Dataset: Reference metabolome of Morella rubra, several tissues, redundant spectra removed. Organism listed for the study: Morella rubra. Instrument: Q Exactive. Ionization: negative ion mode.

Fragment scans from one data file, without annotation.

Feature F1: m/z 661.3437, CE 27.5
big peaks (above 50% of base peak): 171.1018, 211.1334. mid-size peaks (15-50%): 59.0125. small peaks (below 15%): 253.0923, 447.2242, 212.1363, 183.1381, 407.1923, 172.1051, 235.0811.

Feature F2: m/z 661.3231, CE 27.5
big peaks (above 50% of base peak): 373.2593, 125.0234. mid-size peaks (15-50%): 161.0235. small peaks (below 15%): 57.0332, 374.2624, 287.0562, 269.0456, 137.0234, 83.0127, 105.0334, 305.0670, 171.1018.

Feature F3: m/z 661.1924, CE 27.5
big peaks (above 50% of base peak): 125.0233. mid-size peaks (15-50%): 161.0235, 373.2592, 57.0332. small peaks (below 15%): 287.0559, 269.0454, 105.0334, 137.0235, 177.0549, 83.0125.

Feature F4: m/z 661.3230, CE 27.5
big peaks (above 50% of base peak): 373.2592, 125.0234. mid-size peaks (15-50%): 161.0235. small peaks (below 15%): 57.0332, 374.2624, 287.0559, 343.2490, 269.0455, 137.0235, 305.0658, 105.0335.

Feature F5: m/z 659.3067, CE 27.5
big peaks (above 50% of base peak): 371.2437, 125.0234. mid-size peaks (15-50%): 161.0235. small peaks (below 15%): 57.0332, 372.2472, 185.1177, 209.1176, 105.0334, 137.0235, 341.2323, 171.1018, 287.0561, 305.0667.

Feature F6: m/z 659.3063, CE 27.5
big peaks (above 50% of base peak): 371.2436, 125.0234. mid-size peaks (15-50%): 209.1177, 161.0235. small peaks (below 15%): 57.0332, 211.1344, 372.2472, 185.1174, 210.1212, 212.1370, 227.1282, 195.1021, 213.1131, 197.1180, 287.0548, 171.1018, 96.9587, 341.2322, 137.0235, 61.9870.

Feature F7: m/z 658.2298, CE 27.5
big peaks (above 50% of base peak): 297.1134, 167.0704, 211.1334. mid-size peaks (15-50%): 61.9871, 209.1182, 210.1209, 212.1369, 298.1171, 255.1017, 253.1231. small peaks (below 15%): 193.0504, 183.1386, 427.1568, 339.1240, 595.2296, 99.0804, 211.1142, 149.0595, 411.2087, 79.0177, 227.1281, 208.1053, 113.0597, 137.0598, 246.0407, 145.0282, 171.0441, 184.1410, 552.6772, 59.0122, 253.0952, 265.1856, 207.1029, 596.7350, 76.9415.

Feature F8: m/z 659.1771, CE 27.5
big peaks (above 50% of base peak): 125.0234. mid-size peaks (15-50%): 161.0235. small peaks (below 15%): 57.0332, 371.1135, 353.1031, 137.0234, 305.0671, 341.1026, 105.0334, 287.0562, 177.0549, 83.0125.

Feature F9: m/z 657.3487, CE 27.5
big peaks (above 50% of base peak): 183.1382, 211.1333, 657.3483. small peaks (below 15%): 165.1276, 227.1283, 184.1417, 59.0125, 209.1177, 253.0927, 463.2192, 212.1369, 89.0230, 101.0232, 235.0819, 71.0125.

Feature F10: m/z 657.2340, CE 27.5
big peaks (above 50% of base peak): 113.0596, 141.0547, 625.2072, 183.0655, 61.9870, 137.0597, 443.1497. mid-size peaks (15-50%): 195.0655, 271.0979, 415.1545, 313.1081, 139.0392, 657.2344, 461.1598, 213.0762, 59.0125, 122.0362, 211.1334, 171.0440, 626.2120, 99.0075, 209.1178, 273.0917, 99.0441, 181.0496, 511.1386. small peaks (below 15%): 311.0927, 233.0970, 147.0439, 87.0074, 441.1335, 68.9968, 173.0595, 301.0877, 113.0232, 139.0031.

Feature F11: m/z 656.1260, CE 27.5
big peaks (above 50% of base peak): 593.1299, 300.0274, 301.0347. mid-size peaks (15-50%): 271.0247, 447.0931, 255.0297, 61.9870, 594.1332, 151.0027. small peaks (below 15%): 178.9978, 243.0298, 209.1177, 272.0293, 211.1333, 302.0382, 107.0128, 145.0284, 163.0027, 227.0345, 119.0490.

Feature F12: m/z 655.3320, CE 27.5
big peaks (above 50% of base peak): 59.0125, 141.0160. mid-size peaks (15-50%): 211.1331, 207.1016, 61.9870, 225.1133. small peaks (below 15%): 637.3226, 655.3301, 109.0646, 209.1176, 185.1168, 461.2034, 163.1119, 97.0279, 101.0233, 535.2764, 71.0126, 253.0912, 275.0623, 619.3107, 99.0075, 401.2348, 419.2432.

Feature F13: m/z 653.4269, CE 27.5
big peaks (above 50% of base peak): 473.3638, 89.0232, 59.0125, 71.0125. mid-size peaks (15-50%): 179.0552, 101.0232, 119.0341, 113.0232, 474.3678. small peaks (below 15%): 143.0341, 161.0447, 85.0283, 72.9917, 78.9580, 131.0336, 87.0079, 605.1456, 149.0444, 209.1164.

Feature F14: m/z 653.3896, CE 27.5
big peaks (above 50% of base peak): 653.3907, 150.0676. mid-size peaks (15-50%): 491.3378, 179.1069, 311.2224, 164.0834. small peaks (below 15%): 163.0756, 490.3296, 492.3412, 473.3268, 149.0600, 476.3146, 151.0713.

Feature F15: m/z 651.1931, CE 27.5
big peaks (above 50% of base peak): 163.0393, 119.0492. small peaks (below 15%): 325.0927, 164.0426, 120.0525.

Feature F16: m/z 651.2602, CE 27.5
big peaks (above 50% of base peak): 297.1130. small peaks (below 15%): 167.0704, 253.1228, 298.1165, 353.1391, 193.0497, 149.0599, 79.0176, 209.0811, 57.0332, 265.1081.

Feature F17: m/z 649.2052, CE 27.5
big peaks (above 50% of base peak): 649.2049. mid-size peaks (15-50%): 271.0974, 313.1082. small peaks (below 15%): 59.0125, 295.0974, 173.0596, 251.1082, 141.0548, 139.0390, 171.0444, 267.1029, 139.0024, 507.1421, 111.0077, 113.0594, 272.1014, 217.0502, 269.1180, 269.0828, 463.1544, 254.0938, 397.1417, 239.1075, 296.1033, 191.0699, 145.0287, 157.0652, 243.0654, 253.0865, 181.0491, 236.0829, 270.0907, 508.1446, 137.0235, 270.1190, 137.0593.

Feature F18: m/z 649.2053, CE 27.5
big peaks (above 50% of base peak): 313.1082, 271.0976. small peaks (below 15%): 59.0125, 141.0548, 173.0600, 314.1115, 171.0443, 139.0028, 139.0391, 272.1010, 113.0598, 111.0076, 649.2072, 269.1183.

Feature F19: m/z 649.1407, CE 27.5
big peaks (above 50% of base peak): 169.0134. mid-size peaks (15-50%): 125.0233. small peaks (below 15%): 457.0774, 305.0662, 170.0169, 191.0555, 161.0236.

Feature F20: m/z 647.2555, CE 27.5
big peaks (above 50% of base peak): 221.0815. mid-size peaks (15-50%): 513.1613, 71.0489, 365.1453, 121.0284, 69.0332. small peaks (below 15%): 300.0277, 71.0125, 177.0905, 201.1128, 125.0234, 531.1163, 134.0365, 61.9868, 59.0125, 149.0963, 222.0844, 209.1179, 514.1636, 271.0252, 113.0233, 101.0233, 96.9590, 251.1131, 89.0232, 87.0075, 147.0083, 85.0283.

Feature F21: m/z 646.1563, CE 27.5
big peaks (above 50% of base peak): 125.0234, 169.0134. mid-size peaks (15-50%): 305.0666. small peaks (below 15%): 161.0236, 494.1453, 137.0236, 314.1035, 179.0341, 165.0182, 83.0125, 476.1355, 167.0342, 109.0284, 139.0391, 193.0133, 219.0658, 177.0547, 116.0495, 287.0564, 57.0332, 126.0267, 221.0450, 457.0753.

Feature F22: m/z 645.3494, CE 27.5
big peaks (above 50% of base peak): 183.1382, 199.1334, 645.3494. small peaks (below 15%): 197.1175, 227.1281, 211.1339, 209.1173, 253.0930, 165.1273, 59.0124, 184.1421, 125.0233, 71.0125, 101.0234, 200.1367, 171.1018, 198.1205, 61.9869, 181.1237, 463.2215, 161.0447, 235.0815.

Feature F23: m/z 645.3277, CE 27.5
big peaks (above 50% of base peak): 125.0234, 357.2644. mid-size peaks (15-50%): 161.0235, 57.0332. small peaks (below 15%): 358.2678, 209.1177, 287.0551, 327.2542, 105.0334, 269.0451, 83.0126, 137.0236, 177.0547, 199.1341, 316.0230, 126.0265.

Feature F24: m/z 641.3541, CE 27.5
big peaks (above 50% of base peak): 211.1335. small peaks (below 15%): 183.1384, 212.1370, 447.2241, 253.0928.

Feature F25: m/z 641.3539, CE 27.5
big peaks (above 50% of base peak): 211.1333. small peaks (below 15%): 183.1383, 212.1368, 447.2234, 253.0926.

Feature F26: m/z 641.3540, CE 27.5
big peaks (above 50% of base peak): 211.1332. small peaks (below 15%): 212.1366, 183.1382, 447.2233, 253.0925.

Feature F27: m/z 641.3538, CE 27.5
big peaks (above 50% of base peak): 211.1333. small peaks (below 15%): 212.1366, 183.1384, 447.2235, 253.0926.

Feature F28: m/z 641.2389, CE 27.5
big peaks (above 50% of base peak): 297.1130. small peaks (below 15%): 193.0498, 253.1231, 298.1164, 149.0599, 79.0176, 167.0705, 171.0442, 57.0332, 113.0597, 343.1183.

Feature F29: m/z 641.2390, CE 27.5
big peaks (above 50% of base peak): 297.1132. mid-size peaks (15-50%): 167.0706, 609.2127, 311.0925, 193.0500. small peaks (below 15%): 113.0597, 137.0599, 495.1449, 149.0599, 298.1170, 195.0656, 253.1232, 171.0443, 79.0176, 610.2172, 641.2396, 99.0804, 427.1548, 213.0766, 99.0076, 55.0174, 445.1659, 122.0363, 57.0332, 68.9968, 451.1555, 383.1650.

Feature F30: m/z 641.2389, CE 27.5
big peaks (above 50% of base peak): 167.0704, 195.0655, 213.0762, 137.0598, 297.1131. mid-size peaks (15-50%): 427.1547, 99.0803, 641.2386. small peaks (below 15%): 181.0496, 122.0362, 169.0862, 193.0499, 149.0598, 79.0176, 211.1329, 383.1652, 168.0736, 609.2130, 253.1225, 298.1163, 196.0690, 67.0175, 428.1585, 113.0597, 152.0471, 55.0174, 57.0331, 495.1442, 214.0793, 311.0922.
